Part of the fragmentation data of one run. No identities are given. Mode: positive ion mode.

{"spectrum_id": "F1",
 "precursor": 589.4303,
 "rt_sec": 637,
 "peaks": [[587.378, 5], [587.420, 7], [587.489, 5], [589.429, 100]]}

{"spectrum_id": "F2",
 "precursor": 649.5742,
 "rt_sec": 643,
 "peaks": [[223.091, 4], [255.121, 3], [327.227, 12], [371.292, 7], [647.434, 6], [649.575, 100]]}

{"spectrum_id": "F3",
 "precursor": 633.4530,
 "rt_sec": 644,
 "peaks": [[329.159, 5], [630.543, 4], [631.568, 8], [633.452, 100]]}

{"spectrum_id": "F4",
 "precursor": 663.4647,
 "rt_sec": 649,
 "peaks": [[235.125, 4], [661.459, 5], [663.465, 100]]}

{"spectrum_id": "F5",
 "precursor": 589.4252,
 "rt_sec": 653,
 "peaks": [[329.156, 6], [587.403, 8], [587.503, 5], [589.428, 100]]}

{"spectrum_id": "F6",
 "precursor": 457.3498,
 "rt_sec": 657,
 "peaks": [[197.078, 6], [209.076, 6], [211.091, 5], [239.087, 6], [243.087, 5], [457.347, 100]]}

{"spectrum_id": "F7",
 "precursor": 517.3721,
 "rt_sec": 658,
 "peaks": [[195.097, 5], [237.109, 3], [252.123, 3], [255.124, 3], [514.226, 3], [515.358, 11], [515.442, 3], [517.374, 100]]}

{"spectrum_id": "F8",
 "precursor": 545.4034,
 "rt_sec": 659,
 "peaks": [[253.102, 3], [255.114, 3], [283.113, 4], [543.295, 3], [543.447, 5], [545.403, 100]]}

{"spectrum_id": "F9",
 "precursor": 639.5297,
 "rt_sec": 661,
 "peaks": [[313.212, 8], [371.290, 100], [372.292, 23], [639.530, 27]]}

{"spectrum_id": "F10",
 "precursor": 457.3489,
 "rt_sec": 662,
 "peaks": [[181.085, 7], [183.061, 7], [195.100, 10], [213.109, 5], [223.094, 9], [237.109, 8], [237.142, 6], [255.123, 7], [267.119, 9], [295.143, 6], [455.226, 7], [457.350, 100]]}

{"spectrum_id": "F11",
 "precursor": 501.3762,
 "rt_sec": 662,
 "peaks": [[177.089, 5], [181.085, 10], [191.068, 5], [195.099, 14], [197.081, 9], [235.135, 5], [237.110, 10], [255.125, 8], [267.121, 7], [295.152, 6], [499.301, 7], [501.375, 100]]}

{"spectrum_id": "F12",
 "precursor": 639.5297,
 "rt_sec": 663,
 "peaks": [[226.948, 3], [313.214, 9], [371.289, 100], [372.295, 24], [385.307, 3], [637.387, 3], [639.531, 27]]}

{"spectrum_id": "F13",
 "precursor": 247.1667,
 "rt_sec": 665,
 "peaks": [[148.086, 100], [149.089, 6], [165.113, 41], [167.993, 30], [189.111, 4]]}

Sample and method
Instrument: maXis
Material: synthetic acyl ester mixture with fatty acid C21:0
Method: LC-MS/MS, maXis Q-ToF, positive mode
Run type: standard
Dataset: Synthetic mixtures of acyl esters
Repository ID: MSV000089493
